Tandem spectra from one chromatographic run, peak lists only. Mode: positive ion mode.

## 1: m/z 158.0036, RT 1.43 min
63.998 [10]
72.986 [5]
79.021 [100]
81.017 [7]
106.992 [14]
116.977 [12]

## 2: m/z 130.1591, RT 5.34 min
74.097 [20]
130.159 [100]

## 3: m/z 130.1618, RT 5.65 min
57.070 [1]
74.096 [20]
75.100 [1]
88.981 [1]
130.159 [100]

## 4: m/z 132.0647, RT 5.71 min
74.096 [20]
86.096 [3]
130.159 [100]
132.066 [2]

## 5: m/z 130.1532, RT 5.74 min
74.097 [100]
75.100 [7]

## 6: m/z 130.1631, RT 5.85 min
74.096 [23]
75.100 [1]
130.159 [100]

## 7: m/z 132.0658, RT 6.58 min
74.097 [21]
130.159 [100]

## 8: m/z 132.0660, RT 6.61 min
74.096 [19]
130.159 [100]
132.066 [4]

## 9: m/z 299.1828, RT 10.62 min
99.044 [36]
299.182 [100]

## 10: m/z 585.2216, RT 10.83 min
216.123 [5]
279.040 [100]
280.042 [13]
329.173 [31]
330.175 [5]

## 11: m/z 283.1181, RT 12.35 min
91.054 [36]
119.049 [100]
120.052 [10]

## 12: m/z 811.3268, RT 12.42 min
409.163 [100]
410.166 [24]
425.136 [51]
426.141 [10]
427.137 [5]

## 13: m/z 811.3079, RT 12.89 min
181.084 [2]
409.162 [25]
410.166 [7]
425.136 [100]
426.140 [24]
427.139 [9]
428.140 [2]

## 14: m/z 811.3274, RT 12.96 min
409.162 [100]
410.166 [26]
411.167 [4]
425.136 [88]
426.140 [19]
427.135 [7]

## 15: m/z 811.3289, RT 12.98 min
409.163 [100]
410.166 [26]
411.169 [3]
425.137 [88]
426.140 [19]
427.138 [9]

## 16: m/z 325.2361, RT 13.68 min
79.055 [4]
81.070 [6]
91.054 [12]
93.070 [5]
105.070 [8]
107.085 [4]
119.086 [5]
121.101 [6]
133.102 [9]
135.117 [4]
145.102 [5]
147.117 [8]
213.164 [10]
231.175 [11]
323.221 [7]
325.235 [100]

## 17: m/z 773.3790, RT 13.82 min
71.049 [5]
83.049 [10]
101.060 [2]
119.050 [2]
147.117 [2]
175.015 [76]
176.018 [4]
227.047 [3]
231.078 [4]
275.067 [3]
331.131 [81]
332.134 [12]
333.137 [2]
387.193 [100]
388.196 [20]
389.198 [3]

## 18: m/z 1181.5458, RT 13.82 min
409.175 [100]
410.178 [21]
411.180 [3]
795.360 [13]
796.362 [5]

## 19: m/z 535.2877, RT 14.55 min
119.049 [14]
535.288 [100]

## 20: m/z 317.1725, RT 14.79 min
315.195 [3]
317.173 [100]

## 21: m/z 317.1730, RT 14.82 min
91.054 [2]
299.199 [4]
315.194 [2]
317.173 [100]

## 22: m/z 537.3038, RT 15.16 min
91.054 [3]
109.101 [3]
119.049 [15]
444.348 [3]
537.304 [100]

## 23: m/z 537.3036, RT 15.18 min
91.054 [2]
105.070 [2]
119.049 [5]
142.159 [2]
211.111 [2]
444.347 [3]
537.303 [100]

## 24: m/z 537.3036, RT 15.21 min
119.049 [3]
537.304 [100]

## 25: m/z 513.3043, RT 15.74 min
269.209 [40]
270.213 [5]
513.303 [100]

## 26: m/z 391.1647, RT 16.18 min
335.103 [21]
391.165 [100]

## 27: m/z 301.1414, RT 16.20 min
245.078 [15]
301.141 [100]

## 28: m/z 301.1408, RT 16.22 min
245.079 [12]
301.142 [100]

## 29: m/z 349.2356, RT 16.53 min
347.255 [16]
349.235 [100]

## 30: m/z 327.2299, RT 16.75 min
325.214 [10]
327.230 [100]

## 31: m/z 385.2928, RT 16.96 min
383.313 [2]
385.293 [100]

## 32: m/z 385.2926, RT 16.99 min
385.256 [29]
385.293 [100]

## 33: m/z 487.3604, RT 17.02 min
390.337 [11]
487.361 [100]

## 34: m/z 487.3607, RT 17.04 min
350.308 [5]
390.337 [13]
487.360 [100]

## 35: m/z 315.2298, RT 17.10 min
97.967 [2]
315.230 [100]

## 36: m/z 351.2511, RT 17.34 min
349.273 [13]
351.251 [100]

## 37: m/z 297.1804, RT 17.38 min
297.180 [100]
297.242 [37]

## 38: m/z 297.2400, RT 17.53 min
109.102 [2]
297.240 [100]

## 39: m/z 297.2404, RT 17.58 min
297.241 [100]

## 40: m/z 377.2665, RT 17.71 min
81.070 [5]
102.091 [10]
368.353 [5]
375.287 [16]
377.266 [100]

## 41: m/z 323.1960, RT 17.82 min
67.054 [5]
81.069 [4]
95.085 [7]
109.101 [4]
151.112 [6]
321.242 [7]
323.196 [100]

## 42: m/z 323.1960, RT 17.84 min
81.070 [7]
95.086 [3]
109.100 [3]
321.243 [6]
323.196 [100]

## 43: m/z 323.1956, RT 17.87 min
81.070 [8]
95.086 [4]
109.101 [5]
137.132 [8]
321.241 [9]
323.196 [100]

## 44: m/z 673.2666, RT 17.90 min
109.101 [9]
149.097 [3]
471.132 [4]
673.267 [100]

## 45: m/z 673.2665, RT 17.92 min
67.054 [3]
109.101 [8]
673.266 [100]

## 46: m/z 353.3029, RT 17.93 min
81.070 [8]
95.086 [5]
245.227 [5]
263.235 [4]
353.303 [100]

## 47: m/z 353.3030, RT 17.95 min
67.055 [7]
81.070 [11]
93.070 [4]
95.086 [7]
109.102 [6]
123.117 [5]
245.228 [8]
263.238 [11]
353.304 [100]

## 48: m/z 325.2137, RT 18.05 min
323.195 [25]
325.214 [100]

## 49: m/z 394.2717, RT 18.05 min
267.163 [5]
394.272 [100]

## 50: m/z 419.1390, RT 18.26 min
102.092 [7]
283.264 [9]
340.321 [100]
419.138 [54]

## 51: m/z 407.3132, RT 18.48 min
291.229 [7]
405.297 [5]
405.334 [28]
407.314 [100]

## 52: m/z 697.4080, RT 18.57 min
619.375 [5]
697.407 [100]

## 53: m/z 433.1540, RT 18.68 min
433.155 [100]
433.329 [13]

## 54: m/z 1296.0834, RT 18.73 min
659.287 [100]
659.789 [3]
660.291 [36]
661.294 [8]
977.437 [25]
977.938 [28]
978.440 [18]
978.942 [7]
979.442 [2]

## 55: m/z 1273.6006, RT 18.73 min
83.049 [2]
147.117 [6]
239.047 [9]
295.110 [3]
337.024 [55]
338.027 [7]
393.087 [39]
394.090 [6]
469.118 [14]
470.121 [3]
525.180 [39]
526.184 [11]
581.243 [46]
582.246 [14]
583.249 [3]
637.306 [100]
638.309 [40]
639.312 [9]
1273.603 [13]

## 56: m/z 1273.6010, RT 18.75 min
83.049 [3]
147.117 [7]
227.047 [2]
239.047 [10]
295.109 [4]
337.023 [59]
338.027 [7]
393.086 [43]
394.089 [7]
413.054 [2]
469.117 [15]
470.120 [4]
525.179 [42]
526.183 [12]
527.186 [2]
581.242 [50]
582.245 [15]
583.248 [3]
637.305 [100]
638.308 [41]
639.311 [9]
1273.601 [13]

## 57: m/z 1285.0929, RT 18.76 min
147.116 [4]
239.047 [5]
337.023 [35]
338.026 [4]
393.086 [27]
394.089 [5]
469.117 [11]
470.120 [3]
525.179 [32]
526.183 [10]
581.241 [43]
582.245 [14]
583.247 [3]
637.304 [75]
638.308 [27]
639.311 [7]
659.286 [100]
660.289 [37]
661.292 [8]
1273.600 [17]
1274.603 [13]
1275.606 [6]

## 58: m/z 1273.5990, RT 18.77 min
83.049 [3]
147.117 [6]
239.047 [8]
295.109 [3]
337.023 [53]
338.027 [6]
393.086 [39]
394.089 [6]
469.117 [14]
470.120 [3]
525.179 [39]
526.183 [11]
581.242 [45]
582.245 [14]
583.248 [3]
637.305 [100]
638.308 [38]
639.311 [8]
1273.600 [13]

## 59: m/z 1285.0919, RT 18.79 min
147.117 [4]
239.047 [5]
337.024 [33]
338.027 [4]
393.086 [26]
394.089 [5]
469.118 [10]
470.120 [2]
525.180 [32]
526.183 [9]
581.242 [43]
582.245 [15]
583.248 [3]
637.305 [71]
638.308 [26]
639.311 [6]
659.287 [100]
660.290 [35]
661.293 [8]
1273.601 [16]
1274.605 [12]
1275.606 [5]

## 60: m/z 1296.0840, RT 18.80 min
659.286 [100]
659.788 [3]
660.290 [35]
661.292 [8]
977.435 [24]
977.936 [25]
978.438 [16]
978.940 [7]

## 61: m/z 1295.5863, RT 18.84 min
659.286 [100]
659.789 [4]
660.290 [36]
661.293 [9]
977.435 [25]
977.937 [26]
978.438 [17]
978.940 [7]
979.443 [2]
1295.583 [14]

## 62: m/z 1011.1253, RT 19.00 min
681.412 [100]
681.913 [6]
682.415 [45]
683.418 [11]

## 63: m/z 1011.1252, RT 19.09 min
681.412 [100]
681.914 [6]
682.416 [45]
683.419 [11]

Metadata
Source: Pseudo-nitzschia multistriata
Mass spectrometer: Bruker Daltonics maXis series
Study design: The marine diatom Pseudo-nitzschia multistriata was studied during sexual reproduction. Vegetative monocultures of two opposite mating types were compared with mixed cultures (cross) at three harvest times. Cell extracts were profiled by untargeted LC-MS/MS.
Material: cell pellet endo-metabolites
Medium: artificial sea water
Title: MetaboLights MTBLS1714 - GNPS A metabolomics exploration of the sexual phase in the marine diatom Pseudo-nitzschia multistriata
